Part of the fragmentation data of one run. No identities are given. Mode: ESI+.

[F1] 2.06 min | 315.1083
peakList <- data.frame(x = c(105.031, 106.036, 144.828, 149.059, 150.062, 177.087, 183.097, 211.040, 228.010, 255.111, 265.094, 277.212, 281.128, 282.039, 282.116, 313.157, 313.278),
  i = c(39, 4, 5, 100, 19, 11, 4, 6, 6, 5, 5, 5, 5, 5, 6, 5, 5))

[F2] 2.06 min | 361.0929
peakList <- data.frame(x = c(105.032, 149.059, 153.060, 163.073, 164.078, 175.974, 181.049, 191.037, 199.055, 217.043, 225.077, 249.242, 282.096, 314.122, 325.087, 326.091, 344.160, 350.656),
  i = c(29, 8, 5, 100, 12, 7, 15, 7, 7, 6, 6, 6, 7, 6, 6, 6, 6, 6))

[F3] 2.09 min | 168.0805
peakList <- data.frame(x = c(94.035, 111.006, 112.042, 117.090, 126.031, 131.104, 132.060, 132.111, 133.013, 139.035, 141.050, 141.985, 147.031, 148.072, 149.115, 150.119, 151.073, 160.068),
  i = c(4, 4, 3, 7, 6, 24, 4, 5, 6, 3, 4, 3, 11, 6, 100, 8, 3, 3))

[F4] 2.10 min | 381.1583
peakList <- data.frame(x = c(96.994, 107.085, 115.009, 137.061, 161.048, 187.062, 193.047, 208.098, 211.092, 218.099, 233.068, 234.070, 251.079, 274.082, 278.139, 335.173, 345.101, 379.134),
  i = c(6, 8, 8, 8, 7, 7, 8, 7, 7, 7, 100, 10, 39, 7, 7, 10, 9, 12))

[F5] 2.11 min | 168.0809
peakList <- data.frame(x = c(81.972, 82.085, 91.925, 94.037, 111.047, 112.044, 113.092, 117.088, 118.094, 126.027, 131.102, 134.033, 143.994, 149.115, 150.117, 151.079, 159.082, 165.043),
  i = c(6, 7, 6, 6, 6, 8, 6, 33, 6, 8, 15, 6, 6, 100, 22, 6, 12, 9))

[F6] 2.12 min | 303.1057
peakList <- data.frame(x = c(94.039, 122.034, 133.085, 137.058, 138.062, 149.058, 152.058, 153.069, 241.082, 253.086, 273.111),
  i = c(8, 17, 4, 100, 13, 4, 4, 5, 7, 5, 9))

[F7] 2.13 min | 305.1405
peakList <- data.frame(x = c(94.043, 104.052, 109.061, 119.049, 122.034, 127.037, 137.058, 155.030, 163.078, 199.067, 221.113, 240.084, 254.093, 260.044, 273.109, 273.171, 283.082, 286.297),
  i = c(17, 13, 14, 17, 41, 17, 100, 16, 16, 13, 13, 17, 14, 14, 28, 14, 16, 14))

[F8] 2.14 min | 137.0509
peakList <- data.frame(x = c(91.056, 94.042, 103.040, 104.023, 106.962, 107.048, 112.044, 113.053, 115.003, 121.048, 121.089, 122.035, 135.080),
  i = c(55, 87, 47, 65, 47, 47, 100, 75, 67, 60, 50, 52, 60))

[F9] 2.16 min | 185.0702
peakList <- data.frame(x = c(95.009, 97.967, 99.966, 109.024, 109.099, 110.034, 111.042, 125.058, 125.080, 126.066, 127.037, 139.038, 141.958, 149.065, 153.053, 154.060, 165.088, 170.055),
  i = c(4, 6, 3, 5, 4, 6, 5, 37, 4, 4, 5, 5, 6, 3, 100, 33, 3, 11))

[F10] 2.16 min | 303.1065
peakList <- data.frame(x = c(94.038, 95.044, 103.056, 122.034, 135.046, 137.058, 138.060, 152.072, 168.804, 197.056, 213.090, 229.092, 241.084, 259.051, 273.109, 283.025, 285.114, 287.100),
  i = c(9, 4, 4, 14, 4, 100, 19, 6, 5, 6, 5, 5, 7, 6, 4, 5, 8, 5))

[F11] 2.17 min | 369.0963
peakList <- data.frame(x = c(125.056, 154.060, 171.096, 192.976, 210.102, 213.116, 224.044, 226.969, 243.097, 274.072, 283.078, 285.005, 286.003, 295.095, 366.141, 367.057, 367.140, 367.209),
  i = c(21, 18, 62, 25, 18, 20, 18, 17, 22, 21, 23, 18, 21, 18, 47, 21, 100, 18))

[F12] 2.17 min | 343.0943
peakList <- data.frame(x = c(91.052, 99.040, 105.031, 111.040, 127.031, 139.033, 152.066, 153.053, 163.074, 164.076, 171.096, 181.047, 184.064, 185.080, 291.156, 320.137, 325.082, 341.152),
  i = c(8, 7, 64, 8, 13, 7, 7, 8, 100, 21, 7, 20, 9, 7, 8, 8, 12, 12))

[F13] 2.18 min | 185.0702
peakList <- data.frame(x = c(95.010, 97.968, 110.035, 111.040, 123.077, 125.058, 126.059, 127.037, 138.027, 139.036, 141.090, 141.955, 152.112, 153.053, 154.060, 155.065, 170.055, 183.100),
  i = c(5, 9, 7, 5, 4, 33, 5, 6, 4, 8, 6, 6, 3, 100, 53, 11, 17, 3))

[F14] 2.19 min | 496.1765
peakList <- data.frame(x = c(125.059, 153.053, 154.062, 185.078, 186.082, 203.093, 221.080, 251.091, 263.089, 281.095, 281.128, 298.094, 311.111, 317.122, 317.156, 321.055, 329.112, 347.130),
  i = c(16, 24, 12, 100, 12, 4, 4, 5, 7, 10, 5, 4, 8, 6, 5, 4, 4, 14))

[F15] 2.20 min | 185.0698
peakList <- data.frame(x = c(97.968, 110.035, 111.082, 115.963, 125.059, 136.954, 141.086, 141.957, 153.053, 154.059, 155.068, 156.033, 159.967, 163.120, 166.031, 167.070, 168.107, 183.101),
  i = c(15, 12, 12, 8, 38, 7, 13, 8, 100, 33, 9, 8, 10, 9, 7, 8, 11, 8))

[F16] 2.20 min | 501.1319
peakList <- data.frame(x = c(97.028, 105.036, 166.054, 187.094, 193.994, 203.049, 261.107, 268.998, 284.146, 338.108, 368.033, 368.998, 381.119, 403.096, 430.140, 467.716, 485.257, 487.155),
  i = c(78, 85, 100, 93, 70, 74, 74, 74, 74, 85, 78, 74, 93, 85, 89, 74, 93, 74))

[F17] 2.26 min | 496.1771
peakList <- data.frame(x = c(115.035, 125.058, 133.048, 134.053, 153.053, 154.059, 185.079, 186.083, 209.080, 227.089, 251.088, 259.080, 281.099, 299.111, 311.110, 317.122, 318.126, 347.130),
  i = c(10, 10, 8, 8, 29, 11, 100, 10, 24, 32, 8, 8, 22, 22, 12, 22, 9, 9))

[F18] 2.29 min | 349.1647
peakList <- data.frame(x = c(154.060, 185.080, 209.190, 211.066, 216.066, 233.048, 233.978, 243.125, 247.031, 253.001, 271.046, 279.111, 282.944, 291.027, 309.089, 314.181, 315.087, 347.180),
  i = c(100, 78, 82, 78, 96, 89, 89, 85, 74, 74, 74, 74, 85, 85, 78, 78, 78, 85))

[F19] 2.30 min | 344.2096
peakList <- data.frame(x = c(104.021, 105.031, 106.034, 133.083, 149.053, 163.074, 164.078, 189.088, 209.060, 233.045, 265.118, 271.098, 283.158, 298.173, 301.095, 305.097, 327.197, 328.205),
  i = c(6, 30, 12, 14, 6, 100, 17, 6, 5, 5, 5, 6, 5, 5, 5, 6, 19, 6))

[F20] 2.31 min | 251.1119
peakList <- data.frame(x = c(105.032, 125.060, 134.066, 139.051, 140.021, 146.101, 173.067, 176.032, 184.064, 189.085, 192.066, 207.044, 214.139, 220.100, 223.042, 223.080, 243.066, 249.106),
  i = c(48, 45, 57, 55, 50, 61, 48, 52, 48, 52, 52, 48, 52, 57, 50, 52, 59, 100))

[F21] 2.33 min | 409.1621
peakList <- data.frame(x = c(103.050, 105.030, 139.993, 149.060, 208.136, 211.141, 214.066, 251.045, 279.048, 290.167, 292.100, 302.124, 341.230, 362.186, 373.323, 389.227, 406.681, 407.178),
  i = c(67, 67, 61, 61, 61, 67, 75, 100, 72, 64, 75, 64, 64, 67, 69, 72, 83, 89))

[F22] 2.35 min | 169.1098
peakList <- data.frame(x = c(105.028, 107.085, 108.085, 109.028, 109.084, 110.056, 118.016, 124.109, 127.097, 130.978, 135.084, 138.040, 147.062, 149.096, 152.105, 153.108, 156.991, 163.049),
  i = c(5, 5, 5, 5, 5, 5, 5, 16, 8, 5, 5, 5, 5, 5, 100, 8, 5, 5))

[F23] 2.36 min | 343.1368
peakList <- data.frame(x = c(95.085, 105.031, 119.044, 163.073, 164.077, 165.056, 171.142, 192.019, 203.101, 207.144, 229.125, 241.062, 244.855, 269.073, 278.106, 299.096, 313.090, 324.216),
  i = c(4, 36, 4, 100, 10, 4, 5, 5, 5, 4, 4, 5, 4, 4, 5, 5, 5, 5))

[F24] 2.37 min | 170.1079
peakList <- data.frame(x = c(109.062, 112.073, 124.109, 134.094, 152.105, 153.108),
  i = c(4, 3, 4, 4, 100, 11))

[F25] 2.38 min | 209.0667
peakList <- data.frame(x = c(95.083, 105.032, 110.065, 123.078, 124.057, 124.086, 124.998, 135.080, 149.058, 149.095, 151.040, 151.074, 151.108, 172.079, 179.010, 179.071, 189.120, 207.096),
  i = c(27, 74, 27, 40, 30, 29, 30, 27, 70, 74, 32, 38, 52, 27, 29, 27, 50, 100))

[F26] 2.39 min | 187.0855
peakList <- data.frame(x = c(93.066, 94.068, 95.084, 102.024, 109.061, 113.959, 114.969, 123.079, 124.083, 125.985, 138.026, 139.082, 141.089, 151.072, 152.036, 153.082, 167.070, 169.081),
  i = c(9, 9, 17, 10, 9, 10, 8, 100, 11, 13, 11, 11, 9, 40, 10, 9, 10, 21))

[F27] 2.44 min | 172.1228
peakList <- data.frame(x = c(95.056, 107.084, 109.100, 116.072, 119.084, 125.094, 127.114, 132.000, 132.981, 134.098, 135.079, 138.052, 152.106, 153.091, 155.106, 156.100, 157.014, 159.066),
  i = c(10, 12, 11, 9, 8, 18, 8, 12, 8, 13, 11, 9, 29, 20, 13, 100, 9, 16))

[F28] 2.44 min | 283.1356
peakList <- data.frame(x = c(95.025, 118.038, 135.076, 136.125, 185.056, 193.967, 205.122, 209.082, 210.015, 223.131, 227.059, 241.986, 247.232, 258.041, 265.102, 265.137, 269.060, 281.134),
  i = c(21, 21, 29, 21, 22, 23, 36, 21, 22, 32, 20, 22, 21, 22, 22, 73, 21, 100))

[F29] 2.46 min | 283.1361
peakList <- data.frame(x = c(98.972, 111.043, 116.050, 117.089, 136.122, 144.052, 176.080, 193.082, 197.063, 205.121, 211.091, 219.075, 231.064, 242.078, 249.045, 249.104, 265.137, 281.135),
  i = c(49, 33, 33, 43, 28, 33, 40, 28, 39, 56, 32, 30, 29, 32, 29, 46, 100, 92))

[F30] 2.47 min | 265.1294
peakList <- data.frame(x = c(95.048, 105.066, 115.053, 119.084, 128.059, 129.068, 131.084, 151.116, 158.995, 159.079, 161.096, 175.073, 187.110, 193.084, 211.106, 227.152, 229.118, 251.085),
  i = c(37, 49, 49, 33, 38, 100, 39, 27, 46, 49, 34, 50, 54, 62, 44, 28, 40, 27))

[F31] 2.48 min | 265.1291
peakList <- data.frame(x = c(105.069, 111.045, 116.059, 133.060, 149.062, 159.075, 159.114, 181.042, 183.114, 189.089, 193.083, 205.095, 211.106, 217.121, 227.077, 247.130, 251.089, 263.130),
  i = c(44, 35, 31, 31, 28, 38, 50, 25, 27, 29, 100, 27, 35, 25, 23, 40, 24, 26))

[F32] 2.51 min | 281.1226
peakList <- data.frame(x = c(91.057, 101.058, 125.092, 135.080, 137.056, 137.126, 141.957, 148.994, 149.133, 177.094, 193.055, 199.111, 247.122, 259.061, 265.139, 266.141, 269.079, 279.115),
  i = c(85, 68, 59, 74, 59, 59, 62, 65, 59, 59, 68, 85, 62, 68, 85, 65, 68, 100))

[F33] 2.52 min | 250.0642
peakList <- data.frame(x = c(107.046, 110.975, 145.106, 164.031, 170.080, 185.036, 191.064, 193.061, 194.049, 201.007, 217.140, 219.013, 221.043, 229.119, 237.029, 238.101, 243.106, 247.090),
  i = c(76, 57, 34, 39, 36, 40, 53, 43, 34, 40, 100, 47, 46, 39, 37, 36, 36, 39))

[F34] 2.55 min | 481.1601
peakList <- data.frame(x = c(137.058, 138.060, 147.042, 153.129, 222.065, 257.081, 265.085, 271.100, 297.110, 315.120, 316.124, 317.130, 327.110, 337.098, 339.123, 455.690, 463.182, 464.170),
  i = c(95, 15, 16, 16, 17, 9, 11, 11, 18, 100, 14, 13, 14, 10, 12, 9, 10, 11))

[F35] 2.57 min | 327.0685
peakList <- data.frame(x = c(123.041, 143.999, 147.041, 175.037, 176.040, 177.051, 205.048, 207.056, 217.047, 218.049, 226.179, 240.072, 246.116, 285.038, 285.274, 299.091, 309.075, 325.158),
  i = c(30, 16, 18, 100, 32, 25, 44, 19, 25, 18, 45, 15, 15, 15, 43, 23, 19, 32))

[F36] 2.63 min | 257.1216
peakList <- data.frame(x = c(99.042, 109.103, 111.081, 140.115, 142.076, 145.063, 151.082, 152.986, 159.121, 163.141, 177.129, 195.101, 211.106, 216.031, 217.078, 221.150, 239.087, 255.119),
  i = c(27, 27, 100, 32, 30, 31, 31, 31, 33, 30, 29, 48, 33, 29, 43, 56, 38, 32))

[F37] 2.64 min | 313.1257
peakList <- data.frame(x = c(105.032, 146.053, 149.058, 150.062, 155.061, 177.092, 191.984, 196.088, 207.096, 216.099, 226.051, 226.092, 237.094, 255.130, 277.208, 278.125, 295.120, 311.143),
  i = c(20, 7, 100, 10, 7, 11, 7, 15, 10, 12, 9, 7, 7, 8, 10, 8, 9, 8))

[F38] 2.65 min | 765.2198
peakList <- data.frame(x = c(109.027, 145.060, 167.061, 173.060, 205.085, 212.072, 265.104, 266.106, 296.096, 320.048, 402.159, 425.116, 441.151, 573.191, 601.187, 603.204, 689.752, 762.253),
  i = c(20, 33, 20, 38, 26, 23, 100, 29, 31, 26, 24, 21, 35, 22, 26, 33, 21, 32))

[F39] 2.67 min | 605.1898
peakList <- data.frame(x = c(116.038, 129.069, 145.065, 181.048, 188.075, 216.084, 218.023, 225.075, 249.112, 251.119, 265.134, 267.155, 297.154, 337.100, 365.137, 444.270, 528.166, 602.226),
  i = c(27, 26, 32, 38, 25, 26, 26, 25, 48, 54, 39, 62, 35, 27, 100, 26, 27, 49))

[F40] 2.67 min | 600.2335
peakList <- data.frame(x = c(159.079, 160.088, 169.098, 187.073, 189.087, 204.076, 221.114, 231.099, 235.095, 249.110, 250.114, 251.127, 267.120, 268.122, 283.145, 321.112, 411.178, 438.139),
  i = c(8, 6, 6, 19, 11, 7, 8, 8, 9, 100, 37, 18, 65, 12, 6, 6, 9, 7))

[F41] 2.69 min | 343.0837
peakList <- data.frame(x = c(95.050, 97.026, 105.032, 106.035, 135.115, 141.054, 145.050, 163.073, 164.077, 181.047, 200.067, 221.069, 241.105, 274.079, 283.048, 325.087, 341.156, 341.193),
  i = c(6, 9, 41, 9, 6, 7, 8, 100, 13, 56, 8, 6, 6, 6, 6, 6, 7, 10))

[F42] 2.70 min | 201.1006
peakList <- data.frame(x = c(93.070, 101.059, 102.063, 106.993, 111.042, 112.045, 129.052, 130.056, 135.078, 137.094, 148.054, 155.108, 160.071, 172.121, 175.139, 183.098, 185.011, 199.130),
  i = c(9, 49, 10, 9, 67, 11, 100, 11, 17, 13, 9, 9, 17, 14, 9, 16, 16, 25))

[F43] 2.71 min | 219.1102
peakList <- data.frame(x = c(101.059, 102.046, 105.034, 107.081, 111.042, 117.051, 127.054, 129.053, 142.014, 145.063, 151.165, 155.107, 170.059, 174.067, 183.101, 194.113, 201.110, 202.114),
  i = c(79, 6, 13, 6, 68, 7, 7, 56, 7, 8, 6, 8, 8, 14, 17, 6, 100, 9))

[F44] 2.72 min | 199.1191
peakList <- data.frame(x = c(89.110, 101.058, 108.090, 111.041, 114.971, 117.033, 117.051, 123.032, 129.052, 135.981, 139.036, 155.101, 156.038, 170.970, 172.126, 178.064, 179.106, 197.118),
  i = c(32, 32, 32, 100, 31, 38, 39, 38, 52, 31, 72, 42, 44, 34, 51, 37, 34, 32))

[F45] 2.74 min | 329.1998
peakList <- data.frame(x = c(105.033, 128.059, 149.057, 155.111, 156.108, 158.094, 175.117, 199.089, 204.097, 205.070, 212.078, 213.008, 219.072, 253.127, 277.117, 301.174, 312.190, 327.211),
  i = c(21, 10, 100, 10, 12, 14, 12, 9, 9, 11, 9, 10, 9, 10, 14, 9, 20, 30))

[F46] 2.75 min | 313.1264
peakList <- data.frame(x = c(105.031, 105.068, 106.036, 128.057, 133.065, 149.058, 150.063, 151.033, 165.068, 169.052, 169.122, 174.038, 205.118, 207.064, 208.087, 293.129, 295.134, 311.145),
  i = c(29, 12, 8, 8, 45, 100, 8, 13, 9, 8, 9, 8, 9, 8, 10, 13, 8, 19))

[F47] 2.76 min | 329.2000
peakList <- data.frame(x = c(91.054, 105.032, 109.096, 130.101, 149.057, 177.123, 193.161, 207.056, 223.137, 285.278, 297.062, 307.107, 311.208, 312.194, 317.054, 324.087, 327.173, 327.209),
  i = c(13, 27, 12, 13, 100, 13, 14, 17, 14, 13, 13, 13, 13, 13, 19, 16, 21, 27))

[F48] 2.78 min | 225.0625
peakList <- data.frame(x = c(104.023, 105.032, 119.048, 121.026, 147.042, 149.018, 149.092, 151.111, 165.090, 167.102, 175.036, 176.041, 179.068, 192.041, 207.063, 207.133, 208.067, 209.072),
  i = c(8, 9, 10, 8, 17, 19, 10, 8, 8, 11, 59, 7, 9, 8, 100, 7, 16, 11))

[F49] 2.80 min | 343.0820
peakList <- data.frame(x = c(97.027, 105.031, 140.047, 145.048, 153.053, 155.069, 163.073, 164.078, 181.048, 182.051, 199.060, 325.092, 326.092),
  i = c(5, 15, 4, 4, 5, 3, 23, 5, 100, 6, 10, 13, 5))

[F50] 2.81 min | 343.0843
peakList <- data.frame(x = c(105.032, 140.045, 145.049, 155.069, 163.073, 164.077, 181.048, 182.050, 199.058, 325.089, 326.092),
  i = c(12, 5, 3, 3, 29, 5, 100, 7, 9, 18, 5))

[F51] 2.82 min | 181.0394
peakList <- data.frame(x = c(108.020, 109.024, 123.003, 125.058, 138.029, 141.051, 141.955, 147.041, 147.067, 150.057, 150.974, 153.055, 154.028, 154.055, 159.062, 162.864, 168.071, 171.063),
  i = c(64, 19, 19, 37, 33, 22, 27, 20, 22, 27, 20, 100, 21, 67, 34, 28, 23, 59))

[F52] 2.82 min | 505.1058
peakList <- data.frame(x = c(97.034, 178.999, 181.045, 182.051, 193.150, 206.030, 209.151, 210.151, 246.177, 249.076, 261.103, 263.022, 265.152, 281.137, 344.056, 433.110, 502.112, 503.120),
  i = c(33, 33, 100, 33, 39, 33, 54, 39, 34, 34, 69, 37, 39, 45, 34, 40, 63, 34))

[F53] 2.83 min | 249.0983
peakList <- data.frame(x = c(115.052, 128.060, 129.067, 141.070, 143.046, 150.064, 152.063, 159.075, 169.067, 171.048, 173.053, 186.068, 187.074, 189.089, 216.081, 219.099, 221.113, 231.100),
  i = c(61, 67, 89, 72, 63, 53, 44, 75, 46, 47, 46, 77, 100, 86, 47, 60, 61, 61))

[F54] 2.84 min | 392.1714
peakList <- data.frame(x = c(146.056, 149.025, 155.037, 160.060, 161.052, 172.061, 181.057, 186.075, 189.065, 192.077, 195.120, 242.138, 250.147, 260.148, 261.149, 275.080, 311.102, 372.152),
  i = c(5, 6, 5, 25, 5, 14, 5, 8, 16, 7, 6, 7, 5, 100, 21, 5, 7, 7))

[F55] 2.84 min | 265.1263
peakList <- data.frame(x = c(115.052, 123.039, 151.033, 155.081, 184.042, 187.075, 189.049, 191.097, 191.119, 194.061, 204.070, 205.078, 221.116, 223.054, 231.096, 245.136, 249.110, 263.028),
  i = c(24, 10, 23, 11, 11, 13, 10, 10, 12, 11, 11, 12, 11, 11, 12, 17, 100, 11))

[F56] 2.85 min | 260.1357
peakList <- data.frame(x = c(121.097, 125.095, 133.098, 143.106, 145.052, 152.061, 160.059, 171.094, 187.038, 188.054, 191.139, 199.064, 205.072, 206.073, 218.020, 227.123, 242.140, 245.132),
  i = c(43, 57, 45, 62, 41, 41, 55, 43, 57, 57, 45, 43, 41, 45, 47, 91, 74, 100))

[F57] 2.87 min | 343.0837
peakList <- data.frame(x = c(105.032, 106.031, 161.060, 163.074, 164.076, 181.048, 184.045, 191.053, 199.053, 200.060, 225.105, 245.051, 255.206, 281.194, 325.089, 326.081, 327.086, 341.188),
  i = c(56, 7, 5, 100, 17, 49, 4, 5, 12, 4, 5, 4, 5, 5, 13, 7, 8, 7))

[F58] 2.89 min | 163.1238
peakList <- data.frame(x = c(89.058, 90.064, 101.094, 104.907, 105.031, 106.034, 107.068, 108.075, 118.068, 119.051, 131.049, 145.125, 146.084, 148.013, 157.048),
  i = c(12, 6, 27, 4, 20, 10, 100, 6, 5, 5, 5, 7, 5, 5, 5))

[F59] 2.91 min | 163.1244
peakList <- data.frame(x = c(100.989, 101.095, 102.097, 103.051, 105.031, 106.035, 107.069, 108.072, 109.076, 119.053, 123.080, 128.050, 139.988, 145.015),
  i = c(4, 36, 4, 3, 18, 3, 100, 9, 5, 3, 5, 4, 4, 5))

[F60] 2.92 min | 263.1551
peakList <- data.frame(x = c(141.065, 149.045, 163.026, 175.062, 182.104, 183.107, 197.113, 201.076, 205.994, 217.050, 218.157, 219.090, 235.062, 237.100, 243.120, 244.120, 247.079, 261.106),
  i = c(3, 4, 6, 4, 100, 5, 5, 6, 4, 8, 5, 6, 13, 4, 5, 8, 5, 6))

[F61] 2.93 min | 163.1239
peakList <- data.frame(x = c(90.060, 100.989, 101.095, 105.032, 105.066, 106.036, 107.069, 108.071, 112.989, 116.962, 119.004, 123.078, 145.017, 146.017, 148.025, 151.068, 160.075, 161.131),
  i = c(4, 5, 25, 25, 5, 8, 100, 5, 4, 4, 4, 8, 4, 5, 4, 13, 11, 4))

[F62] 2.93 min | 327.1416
peakList <- data.frame(x = c(91.051, 107.068, 122.035, 163.075, 163.131, 164.136, 177.093, 182.095, 197.130, 231.067, 238.205, 244.133, 247.101, 261.145, 285.271, 301.131, 311.112, 325.196),
  i = c(6, 39, 6, 10, 100, 16, 5, 5, 6, 6, 6, 6, 10, 6, 9, 7, 9, 14))

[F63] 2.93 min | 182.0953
peakList <- data.frame(x = c(107.069, 154.073, 160.073, 163.131, 164.134, 180.072),
  i = c(15, 4, 4, 100, 11, 3))

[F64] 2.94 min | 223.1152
peakList <- data.frame(x = c(151.069, 160.071, 162.971, 163.131, 163.161, 164.077, 178.117, 180.088, 185.102, 186.090, 188.100, 193.070, 201.077, 205.069, 205.117, 209.149, 214.122, 219.087),
  i = c(75, 100, 25, 38, 28, 26, 25, 42, 28, 34, 27, 37, 25, 24, 63, 46, 83, 30))

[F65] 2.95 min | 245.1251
peakList <- data.frame(x = c(97.099, 107.084, 115.999, 125.094, 126.099, 133.105, 143.104, 153.087, 167.103, 169.036, 171.099, 172.102, 189.110, 190.111, 201.136, 211.092, 227.126, 228.129),
  i = c(24, 19, 7, 100, 8, 9, 12, 28, 8, 8, 86, 22, 83, 13, 7, 7, 50, 20))

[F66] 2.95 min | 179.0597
peakList <- data.frame(x = c(90.041, 102.051, 107.050, 107.068, 119.047, 126.040, 133.063, 136.048, 137.028, 145.015, 145.122, 147.041, 148.046, 151.071, 161.057, 162.061, 163.131, 164.137),
  i = c(7, 7, 16, 69, 19, 7, 32, 11, 7, 11, 10, 100, 14, 10, 87, 18, 66, 11))

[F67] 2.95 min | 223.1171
peakList <- data.frame(x = c(97.063, 99.044, 123.078, 125.020, 137.091, 143.087, 151.106, 161.060, 163.129, 164.135, 184.990, 192.058, 203.061, 203.118, 207.096, 207.136, 214.082, 214.120),
  i = c(20, 18, 30, 20, 21, 16, 17, 16, 100, 16, 20, 19, 17, 17, 16, 21, 19, 22))

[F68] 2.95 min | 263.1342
peakList <- data.frame(x = c(107.085, 125.095, 135.080, 151.111, 153.088, 171.098, 172.105, 182.103, 189.109, 207.101, 209.151, 227.125, 227.160, 228.128, 235.058, 245.136, 246.141, 261.107),
  i = c(11, 29, 17, 10, 10, 43, 8, 12, 35, 9, 18, 100, 25, 18, 19, 95, 25, 9))

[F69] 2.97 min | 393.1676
peakList <- data.frame(x = c(113.025, 127.018, 137.062, 151.094, 154.041, 179.998, 185.114, 201.108, 233.076, 239.090, 277.152, 305.099, 313.121, 325.079, 327.112, 328.097, 349.060, 391.204),
  i = c(50, 54, 96, 61, 50, 54, 100, 59, 91, 65, 54, 57, 59, 59, 54, 57, 52, 54))

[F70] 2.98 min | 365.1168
peakList <- data.frame(x = c(148.047, 149.060, 160.045, 160.994, 163.131, 172.064, 185.118, 207.095, 218.127, 231.131, 236.136, 265.108, 267.150, 311.081, 316.016, 329.200, 346.132, 347.150),
  i = c(22, 19, 19, 22, 19, 22, 42, 31, 63, 27, 100, 20, 20, 22, 21, 23, 22, 20))

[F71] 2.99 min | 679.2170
peakList <- data.frame(x = c(114.967, 222.119, 235.058, 267.119, 285.104, 301.036, 322.171, 337.101, 338.102, 341.149, 345.145, 349.117, 351.115, 351.183, 353.181, 365.134, 366.138, 524.667),
  i = c(6, 5, 6, 7, 8, 5, 5, 56, 8, 6, 6, 8, 8, 7, 7, 100, 29, 7))

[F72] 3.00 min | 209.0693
peakList <- data.frame(x = c(91.052, 103.051, 107.045, 117.031, 121.064, 131.047, 133.027, 145.027, 147.041, 149.057, 150.061, 153.055, 177.053, 178.056, 181.084, 191.068, 192.071, 193.049),
  i = c(6, 6, 5, 7, 19, 8, 7, 29, 6, 30, 6, 11, 100, 17, 14, 65, 12, 6))

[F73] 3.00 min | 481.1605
peakList <- data.frame(x = c(137.058, 138.060, 173.056, 185.053, 194.070, 205.065, 211.076, 222.065, 237.088, 282.082, 285.110, 297.113, 315.121, 321.126, 327.118, 421.158, 422.161, 433.158),
  i = c(100, 18, 10, 11, 11, 10, 9, 11, 13, 10, 26, 23, 9, 22, 10, 25, 9, 13))

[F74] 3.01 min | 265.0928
peakList <- data.frame(x = c(102.044, 115.053, 117.067, 127.054, 128.060, 130.039, 145.062, 156.054, 173.058, 187.070, 190.061, 191.063, 203.068, 205.083, 206.088, 209.112, 217.084, 235.090),
  i = c(11, 41, 15, 10, 17, 17, 19, 14, 60, 16, 33, 13, 17, 100, 16, 12, 57, 13))

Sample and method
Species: Homo sapiens
Instrument: maXis
Material: skin swab
Data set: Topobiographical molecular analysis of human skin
